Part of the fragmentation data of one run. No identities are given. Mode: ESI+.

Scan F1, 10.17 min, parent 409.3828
109.1014; 100
95.0858; 99
123.1169; 49
81.0703; 45
137.1323; 42
135.1167; 32
149.1323; 32
121.1012; 29
69.0704; 23
203.1794; 22

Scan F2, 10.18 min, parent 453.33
318.7917; 100
336.8018; 97
308.8073; 72
187.0359; 61
208.8827; 25
325.8087; 25
226.8936; 23
285.8153; 19
381.7998; 18
326.8170; 17

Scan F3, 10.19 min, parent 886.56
531.2390; 100
503.2442; 84
549.2496; 83
609.2703; 76
591.2599; 60
559.2337; 57
521.2592; 36
515.2439; 32
548.2402; 30
547.2335; 30

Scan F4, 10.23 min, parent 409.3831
95.0859; 100
109.1014; 95
123.1170; 50
137.1325; 49
81.0704; 49
121.1013; 40
135.1169; 35
149.1325; 31
107.0858; 28
163.1481; 26

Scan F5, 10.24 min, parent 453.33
318.7917; 100
336.8030; 95
453.3356; 77
308.8080; 68
187.0362; 37
325.8091; 26
291.8042; 25
226.8934; 23
285.8149; 23
381.8010; 19

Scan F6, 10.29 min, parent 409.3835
95.0859; 100
109.1014; 62
137.1325; 61
81.0704; 51
123.1169; 38
121.1013; 34
149.1325; 33
231.2106; 25
135.1169; 25
69.0705; 23

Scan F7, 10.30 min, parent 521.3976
521.3975; 100
95.0859; 14
81.0703; 9
105.0702; 7
69.0703; 6
107.0862; 6
67.0551; 5
109.1015; 5
59.0612; 4
509.3981; 4

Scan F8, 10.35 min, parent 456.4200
456.4196; 100
81.0702; 21
60.0450; 13
93.0702; 7
70.0656; 7
95.0855; 6
107.0855; 5
71.0860; 4
69.0702; 4
109.1011; 4

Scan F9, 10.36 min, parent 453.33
318.7917; 100
336.8028; 79
308.8072; 66
453.3357; 40
325.8093; 25
226.8938; 23
381.8004; 21
326.8179; 20
187.0363; 20
208.8820; 16

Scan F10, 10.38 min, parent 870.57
533.2551; 100
593.2760; 62
592.2681; 35
459.2177; 17
519.2388; 8
460.2243; 8
531.2394; 5
532.2456; 5
492.2522; 4
461.2321; 3

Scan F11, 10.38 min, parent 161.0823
161.0823; 100
120.0558; 69
121.0639; 58
93.0452; 29
79.0296; 26
134.0713; 24
80.0374; 21
68.0501; 15
119.0857; 11
105.0701; 11

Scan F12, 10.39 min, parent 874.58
534.2576; 100
535.2610; 91
594.2772; 79
595.2814; 70
593.2723; 36
533.2535; 34
536.2639; 22
460.2212; 15
596.2849; 14
461.2264; 13

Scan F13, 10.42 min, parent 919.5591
608.2624; 100
549.2512; 71
607.2530; 53
547.2332; 46
535.2344; 45
581.2410; 31
475.2125; 31
579.2647; 24
609.2689; 23
548.2401; 23

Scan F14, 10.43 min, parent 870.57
533.2547; 100
593.2755; 59
592.2677; 36
459.2173; 17
519.2387; 9
460.2242; 7
531.2393; 6
532.2457; 5
492.2519; 4
461.2327; 3

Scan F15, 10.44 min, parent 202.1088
161.0821; 100
120.0559; 16
202.1088; 15
179.0927; 7
162.0873; 6
93.0450; 5
134.0716; 5
121.0636; 4
79.0296; 4
145.1013; 4

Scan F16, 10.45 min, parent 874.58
534.2585; 100
535.2618; 93
594.2781; 79
595.2821; 69
533.2550; 38
593.2734; 38
536.2648; 21
596.2850; 17
461.2267; 16
460.2218; 16

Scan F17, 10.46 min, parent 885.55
547.2338; 100
549.2495; 51
608.2621; 50
607.2532; 38
548.2379; 25
475.2089; 22
535.2309; 21
575.2294; 17
519.2438; 13
503.2409; 11

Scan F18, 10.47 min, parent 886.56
549.2495; 100
608.2620; 72
547.2338; 66
531.2396; 59
548.2396; 47
475.2109; 41
609.2689; 40
535.2322; 38
503.2498; 33
607.2505; 28

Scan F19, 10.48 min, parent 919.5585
608.2629; 100
549.2503; 76
607.2556; 61
547.2358; 44
491.2446; 44
535.2284; 42
475.2105; 42
609.2665; 30
563.2690; 25
581.2406; 23

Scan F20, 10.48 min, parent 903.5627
592.2684; 100
531.2396; 88
519.2409; 86
533.2567; 78
459.2181; 67
591.2612; 55
537.2513; 50
565.2459; 50
460.2239; 46
597.2717; 43

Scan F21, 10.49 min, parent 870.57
533.2551; 100
593.2761; 57
592.2682; 33
459.2177; 16
519.2391; 8
460.2246; 7
531.2393; 5
532.2460; 4
492.2523; 4
461.2324; 3

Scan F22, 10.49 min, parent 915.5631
549.2503; 100
609.2706; 61
577.2450; 60
531.2399; 36
591.2600; 27
550.2540; 26
637.2665; 25
608.2637; 24
578.2492; 16
610.2762; 15

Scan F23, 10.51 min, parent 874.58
534.2578; 100
535.2609; 93
594.2773; 81
595.2812; 67
593.2725; 38
533.2546; 36
536.2641; 21
596.2842; 18
460.2215; 16
461.2260; 15

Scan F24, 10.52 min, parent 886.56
549.2498; 100
531.2403; 69
608.2631; 63
547.2343; 55
609.2706; 43
548.2394; 42
503.2493; 39
475.2117; 34
535.2321; 31
559.2344; 31

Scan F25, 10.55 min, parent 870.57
533.2552; 100
593.2761; 61
592.2683; 36
459.2178; 16
519.2389; 8
460.2247; 6
532.2458; 5
531.2399; 5
492.2527; 4

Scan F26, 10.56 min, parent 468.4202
81.0704; 100
69.0705; 65
84.0812; 52
95.0858; 42
468.4203; 37
109.1014; 31
107.0857; 25
135.1170; 24
121.1016; 23
93.0705; 20

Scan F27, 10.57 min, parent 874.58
534.2579; 100
535.2612; 93
594.2773; 82
595.2814; 71
593.2727; 36
533.2551; 32
536.2655; 21
596.2859; 18
460.2224; 18
461.2262; 16

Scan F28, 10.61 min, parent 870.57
533.2550; 100
593.2759; 62
592.2683; 36
459.2179; 16
519.2394; 9
460.2240; 8
531.2390; 5
532.2457; 5
492.2515; 5
591.2578; 4

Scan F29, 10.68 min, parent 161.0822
161.0822; 100
120.0557; 70
121.0637; 55
79.0296; 29
93.0450; 24
134.0716; 19
68.0501; 17
80.0373; 17
105.0702; 14
119.0857; 8

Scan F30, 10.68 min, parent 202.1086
161.0821; 100
120.0557; 14
202.1085; 10
162.0867; 6
179.0928; 5
93.0451; 4
134.0711; 3
79.0294; 3
121.0634; 3

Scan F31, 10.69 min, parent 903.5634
460.2251; 100
492.2522; 69
519.2385; 55
461.2309; 33
520.2447; 32
505.2206; 29
459.2169; 24
635.2858; 22
547.2712; 19
533.2557; 19

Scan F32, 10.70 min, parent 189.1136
148.0867; 100
107.0606; 79
189.1133; 58
149.0819; 25
66.0344; 20
67.0295; 15
147.0663; 15
150.0898; 15
80.0500; 11
163.0977; 9

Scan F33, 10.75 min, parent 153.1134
153.1131; 100
112.0872; 97
136.0867; 67
95.0606; 36
111.0918; 35
70.0655; 17
110.0716; 14
59.0609; 11
71.0607; 11
97.0760; 11

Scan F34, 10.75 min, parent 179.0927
137.0820; 100
95.0606; 30
56.0138; 22
179.0928; 18
97.0399; 16
136.0866; 11
138.1023; 9
110.0716; 8
68.0501; 7
97.0763; 7

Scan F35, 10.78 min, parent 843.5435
503.2440; 100
565.2445; 36
521.2549; 26
504.2480; 23
566.2483; 8
491.2064; 7
522.2576; 6
477.2646; 5
492.2144; 4
537.2444; 4

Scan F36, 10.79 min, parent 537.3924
437.3044; 100
505.3629; 91
537.3965; 83
135.1167; 65
282.2800; 63
81.0705; 60
121.1011; 58
327.8543; 55
136.0356; 51
109.1002; 49

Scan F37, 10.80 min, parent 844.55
503.2441; 100
504.2478; 64
565.2449; 34
521.2551; 26
522.2572; 19
566.2489; 19
492.2134; 10
491.2070; 8
537.2495; 6
505.2522; 6

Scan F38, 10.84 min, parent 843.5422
503.2439; 100
565.2443; 34
521.2545; 29
504.2473; 24
491.2063; 9
566.2480; 8
522.2573; 7
492.2119; 6
477.2653; 5
537.2495; 5

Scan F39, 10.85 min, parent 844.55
503.2442; 100
504.2476; 55
565.2444; 31
521.2548; 30
566.2478; 20
522.2582; 15
492.2121; 9
491.2066; 8
537.2510; 6
505.2511; 6

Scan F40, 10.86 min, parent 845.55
504.2475; 100
503.2441; 56
522.2582; 33
566.2482; 32
505.2509; 28
521.2551; 17
565.2435; 16
567.2488; 11
492.2109; 10
523.2606; 9

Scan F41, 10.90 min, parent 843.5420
503.2439; 100
565.2444; 31
521.2546; 31
504.2471; 24
491.2065; 8
566.2477; 8
522.2578; 7
537.2496; 6
492.2125; 6
477.2644; 5

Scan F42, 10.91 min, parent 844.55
503.2438; 100
504.2470; 63
565.2446; 32
521.2549; 28
566.2472; 22
522.2579; 18
492.2110; 9
491.2065; 9
505.2497; 7
537.2498; 7

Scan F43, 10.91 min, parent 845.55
504.2471; 100
503.2438; 50
566.2468; 31
522.2582; 30
505.2506; 27
521.2542; 16
565.2435; 14
567.2508; 10
523.2598; 8
492.2078; 6

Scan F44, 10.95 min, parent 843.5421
503.2444; 100
565.2449; 34
521.2549; 30
504.2476; 24
566.2484; 8
522.2584; 8
537.2522; 7
491.2058; 6
477.2659; 6
492.2123; 6

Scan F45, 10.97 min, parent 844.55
503.2438; 100
504.2470; 63
521.2540; 28
565.2443; 27
566.2467; 21
522.2575; 16
492.2128; 8
505.2511; 8
491.2033; 7
537.2468; 6

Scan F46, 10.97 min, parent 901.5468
545.2182; 100
573.2129; 30
546.2217; 26
529.2228; 26
517.2223; 25
499.2118; 25
605.2377; 13
530.2266; 8
555.2012; 7
563.2285; 7

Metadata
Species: Euphorbiaceae
Acquired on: Q-Exactive Plus
Preparation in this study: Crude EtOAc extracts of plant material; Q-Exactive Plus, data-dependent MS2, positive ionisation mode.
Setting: New Caledonia
Extract: ethyl acetate
Method: Q-Exactive Plus, ddMS2, positive mode
Material: plant crude extract
Data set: New Caledonian Euphorbiaceae part1
